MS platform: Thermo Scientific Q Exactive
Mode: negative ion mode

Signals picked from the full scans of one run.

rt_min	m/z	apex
4.43	352.213	3.9e4
4.43	91.030	3.9e4
4.43	245.139	3.8e4
4.43	120.017	3.4e4
4.43	191.108	3.4e4
4.43	289.166	3.3e4
4.43	387.203	3.2e4
4.43	213.113	3.0e4
4.44	265.075	1.5e5
4.44	273.134	8.4e4
4.44	137.991	5.9e4
4.44	119.947	4.8e4
4.44	357.192	3.8e4
4.44	319.140	3.8e4
4.45	114.056	2.5e5
4.45	143.991	2.4e5
4.45	185.082	2.0e5
4.45	103.025	1.0e5
4.45	95.025	9.7e4
4.45	291.145	7.9e4
4.45	331.176	6.9e4
4.45	178.089	6.1e4
4.45	375.202	5.0e4
4.45	125.061	4.9e4
4.45	153.092	4.5e4
4.45	98.949	4.4e4
4.45	127.015	3.9e4
4.45	230.103	3.8e4
4.45	329.161	3.5e4
4.45	170.082	3.4e4
4.45	235.119	3.2e4
4.46	114.936	2.6e5
4.46	135.971	1.9e5
4.46	233.103	1.0e5
4.46	161.885	6.8e4
4.46	281.098	5.6e4
4.46	183.037	5.1e4
4.46	195.077	4.0e4
4.46	153.031	3.9e4
4.46	224.166	3.5e4
4.46	153.982	3.2e4
4.46	120.020	3.1e4
4.46	186.077	3.0e4
4.46	108.022	3.0e4
4.46	231.124	3.0e4
4.47	159.887	1.7e5
4.47	127.040	1.3e5
4.47	97.030	6.1e4
4.47	139.051	3.9e4
4.48	222.096	7.2e4
4.48	368.156	3.7e4
4.50	183.992	3.0e4
4.51	148.906	1.9e5
4.51	311.975	5.0e4
4.53	116.032	1.6e5
4.53	123.964	1.6e5
4.53	121.073	3.4e4
4.56	151.023	3.0e4
4.57	182.921	1.3e5
4.58	376.968	3.3e4
4.59	514.673	3.0e4
4.60	157.871	1.1e5
4.60	83.001	3.7e4
4.61	254.982	9.2e4
4.61	288.014	6.6e4
4.61	118.970	4.5e4
4.62	140.964	3.2e5
4.62	123.989	6.1e4
4.63	141.071	3.2e5
4.63	168.013	8.9e4
4.63	525.665	6.9e4
4.63	269.964	5.5e4
4.64	74.024	4.8e4
4.64	118.970	3.9e4
4.64	226.801	3.2e4
4.65	128.045	3.1e4
4.66	79.957	2.8e5
4.66	134.895	3.2e4
4.67	148.906	1.5e5
4.68	140.963	3.3e5
4.68	121.032	5.8e4
4.68	123.858	3.6e4
4.70	158.072	3.6e4
4.72	222.135	2.7e5
4.74	148.906	1.2e5
4.74	238.095	4.4e4
4.75	513.665	4.5e4
4.76	501.665	3.8e4
4.78	514.167	3.1e4
4.80	146.046	4.9e4
4.82	148.906	1.2e5
4.83	141.070	3.2e5
4.83	182.921	1.9e5
4.83	204.971	6.6e4
4.83	310.091	6.1e4
4.83	123.946	3.7e4
4.86	156.067	3.1e4
4.87	140.963	2.8e5
4.89	148.906	1.2e5
4.89	167.016	3.8e4
4.90	140.964	3.0e5
4.94	248.197	4.0e4
4.95	185.157	5.3e4
4.97	141.070	2.5e5
4.98	86.025	3.4e4
4.99	114.936	2.0e5
4.99	274.068	4.7e4
5.00	140.963	3.0e5
5.00	184.995	6.8e4
5.00	261.067	4.9e4
5.01	120.987	4.0e4
5.01	349.082	3.6e4
5.03	158.911	3.7e4
5.04	212.068	4.4e4
5.05	246.056	5.0e4
5.05	207.058	3.1e4
5.07	140.963	3.0e5
5.08	148.906	1.4e5
5.08	293.176	1.3e5
5.08	134.036	3.0e4
5.09	213.015	6.2e4
5.09	225.027	3.8e4
5.10	103.025	4.6e4
5.11	171.958	2.4e5
5.11	143.023	1.5e5
5.11	173.956	1.0e5
5.11	179.919	6.2e4
5.12	213.150	8.2e4
5.12	285.001	3.1e4
5.13	116.929	3.5e5
5.13	289.050	1.0e5
5.13	247.948	4.3e4
5.13	145.030	3.5e4
5.13	393.142	3.0e4
5.14	114.936	3.1e5
5.14	160.935	2.5e5
5.14	242.176	1.7e5
5.14	327.100	1.4e5
5.14	185.157	8.3e4
5.14	123.946	7.7e4
5.14	187.072	7.2e4
5.14	199.134	5.4e4
5.14	132.917	4.2e4
5.14	245.220	3.3e4
5.15	371.160	2.8e5
5.15	158.939	2.5e5
5.15	239.077	8.2e4
5.15	247.102	5.8e4
5.15	91.031	3.5e4
5.15	134.895	3.5e4
5.15	185.045	3.4e4
5.15	148.052	3.1e4
5.16	90.019	2.6e5
5.16	89.043	1.6e5
5.16	210.076	6.4e4
5.16	123.859	6.2e4
5.16	125.855	4.8e4
5.16	205.051	3.1e4
5.17	184.073	3.3e5
5.17	141.070	3.3e5
5.17	242.052	1.3e5
5.17	159.939	9.7e4
5.17	100.031	7.1e4
5.17	83.000	6.0e4
5.17	222.047	4.5e4
5.17	288.054	3.3e4
5.17	87.027	3.2e4
5.18	247.068	2.3e5
5.18	154.062	2.0e5
5.18	378.142	1.7e5
5.18	220.049	1.4e5
5.18	373.126	1.2e5
5.18	250.076	8.9e4
5.18	267.079	8.1e4
5.18	243.082	6.9e4
5.18	183.066	6.1e4
5.18	377.146	5.7e4
5.18	377.130	5.2e4
5.18	349.187	4.3e4
5.18	197.808	4.3e4
5.18	387.026	4.1e4
5.18	203.056	3.5e4
5.18	315.181	3.3e4
5.18	132.013	3.1e4
5.18	183.069	3.1e4
5.18	130.040	3.1e4
5.19	211.073	2.3e5
5.19	96.970	2.2e5
5.19	179.056	2.2e5
5.19	118.970	1.4e5
5.19	116.035	9.9e4
5.19	195.077	9.2e4
5.19	215.033	8.9e4
5.19	131.045	6.5e4
5.19	212.835	5.8e4
5.19	163.908	5.5e4
5.19	98.967	4.8e4
5.19	192.958	4.0e4
5.19	152.047	3.9e4
5.19	214.833	3.8e4
5.19	260.122	3.5e4
5.19	372.129	3.5e4
5.19	144.012	3.2e4
5.20	136.052	2.7e5
5.20	215.092	1.9e5
5.20	565.229	1.2e5
5.20	75.000	8.6e4
5.20	217.108	8.4e4
5.20	381.150	5.6e4
5.20	475.133	4.7e4
5.20	219.037	4.2e4
5.20	314.946	3.4e4
5.20	162.839	3.1e4
5.21	115.004	1.7e5
5.21	138.860	1.7e5
5.21	244.094	1.3e5
5.21	147.030	8.2e4
5.21	145.014	6.5e4
5.21	267.999	5.6e4
5.21	225.796	4.5e4
5.21	485.634	4.1e4
5.21	121.072	3.7e4
5.21	141.034	3.6e4
5.21	144.030	3.5e4
5.21	160.842	3.3e4
5.21	125.043	3.2e4
5.21	128.035	3.5e5
5.21	161.046	1.3e5
5.21	331.097	4.5e4
5.22	136.862	1.8e5
5.22	183.060	8.9e4
5.22	125.945	5.5e4
5.22	248.197	5.4e4
5.22	134.916	4.7e4
5.22	166.062	4.6e4
5.22	100.023	3.9e4
5.22	77.015	3.7e4
5.22	177.040	3.3e4
5.22	130.135	3.1e4
5.23	195.051	2.1e5
5.23	218.103	3.7e4
5.23	195.811	3.6e4
5.24	113.025	1.4e5
5.24	123.858	7.7e4
5.24	125.854	5.9e4
5.24	132.819	4.4e4
5.24	409.104	4.3e4
5.24	120.987	4.0e4
5.24	216.099	3.0e4
5.25	245.103	8.5e4
5.25	83.001	7.5e4
5.25	156.027	5.7e4
5.25	247.948	3.9e4
5.26	175.061	1.2e5
5.26	88.004	1.1e5
5.26	220.996	6.6e4
5.26	84.022	4.8e4
5.27	182.922	1.4e5
5.27	253.086	7.1e4
5.27	123.946	6.9e4
5.27	203.030	3.7e4
5.28	83.049	7.3e4
5.29	148.906	1.4e5
5.29	133.014	4.8e4
5.29	125.018	3.5e4
5.29	155.035	3.0e4
5.30	116.935	1.8e5
5.30	100.004	5.9e4
5.30	83.050	5.0e4
5.30	113.989	3.3e4
5.31	154.942	3.0e4
5.32	203.023	1.8e5
5.32	102.056	6.5e4
5.33	169.051	3.8e4
5.34	140.963	2.6e5
5.34	182.921	1.7e5
5.35	103.004	3.4e5
5.35	217.108	6.0e4
5.35	83.001	5.2e4
5.35	120.988	3.3e4
5.36	148.906	1.4e5
5.37	159.869	9.1e4
5.37	226.801	6.1e4
5.37	123.947	5.6e4
5.37	158.082	4.9e4
5.38	92.975	2.6e5
5.38	157.872	2.2e5
5.38	223.798	6.4e4
5.39	218.006	1.5e5
5.40	182.921	1.8e5
5.40	94.972	9.6e4
5.40	176.983	3.1e4
5.42	72.993	6.3e4
5.44	148.906	1.7e5
5.44	172.958	5.7e4
5.44	74.024	5.7e4
5.44	154.942	3.4e4
5.45	234.976	2.5e5
5.45	127.001	2.1e5
5.45	246.981	1.8e5
5.45	224.803	1.4e5
5.45	299.006	1.3e5
5.45	236.971	9.9e4
5.45	283.029	8.5e4
5.45	328.984	7.6e4
5.45	221.800	7.5e4
5.45	228.932	6.1e4
5.45	251.071	6.0e4
5.45	178.815	3.3e4
5.46	174.992	2.2e5
5.46	181.009	1.3e5
5.46	204.971	1.3e5
5.46	305.023	1.2e5
5.46	263.012	8.1e4
5.46	286.974	7.2e4
5.46	270.942	6.3e4
5.46	345.016	5.6e4
5.46	137.905	4.9e4
5.46	183.898	4.2e4
5.46	247.843	3.8e4
5.46	187.905	3.7e4
5.46	144.916	3.5e4
5.46	381.009	3.5e4
5.46	198.954	3.2e4
5.46	231.124	3.0e4
5.47	202.026	1.7e5
5.47	120.038	1.2e5
5.47	127.997	1.0e5
5.47	232.975	6.6e4
5.47	188.056	6.3e4
5.47	162.960	6.3e4
5.47	128.045	5.6e4
5.47	191.092	5.1e4
5.47	224.023	4.7e4
5.47	134.816	3.9e4
5.47	100.926	3.4e4
5.47	118.993	3.2e4
5.47	119.947	3.2e4
5.48	143.991	2.5e5
5.48	133.051	7.6e4
5.48	123.858	5.7e4
5.48	125.855	4.6e4
5.48	256.996	4.5e4
5.48	101.981	3.9e4
5.48	176.984	3.5e4
5.48	132.982	3.4e4
5.49	143.915	2.9e5
5.49	103.025	3.8e4
5.50	99.926	3.2e5
5.50	123.947	6.1e4
5.50	125.945	4.5e4
5.50	220.945	4.4e4
5.50	121.073	3.5e4
5.50	286.916	3.1e4
5.50	165.019	3.0e4
5.51	135.030	1.3e5
5.51	184.919	8.7e4
5.51	165.040	7.0e4
5.51	262.955	6.9e4
5.51	144.067	6.6e4
5.51	217.108	5.8e4
5.51	215.838	5.3e4
5.51	142.996	5.2e4
5.51	149.046	3.1e4
5.52	162.940	1.7e5
5.52	112.923	6.0e4
5.52	158.910	5.7e4
5.52	248.973	3.6e4
5.52	245.845	3.2e4
5.53	179.918	1.1e5
5.53	122.061	5.8e4
5.53	158.910	3.7e4
5.53	162.020	3.0e4
5.54	113.061	2.3e5
5.54	105.955	1.7e5
5.54	363.202	1.2e5
5.54	215.051	1.1e5
5.54	168.067	1.0e5
5.54	379.197	9.7e4
5.54	305.160	9.1e4
5.54	224.165	8.7e4
5.54	317.160	8.4e4
5.54	352.213	6.4e4
5.54	403.234	6.2e4
5.54	299.150	5.6e4
5.54	95.050	4.7e4
5.54	346.260	4.1e4
5.54	403.264	3.9e4
5.54	153.092	3.7e4
5.54	121.039	3.6e4
5.54	137.061	3.3e4
5.54	474.883	3.2e4
5.54	235.181	3.0e4
5.55	141.071	3.0e5
5.55	385.040	1.3e5
5.55	352.030	9.5e4
5.55	460.330	7.2e4
5.55	437.239	6.2e4
5.55	433.244	5.5e4
5.55	244.113	4.1e4
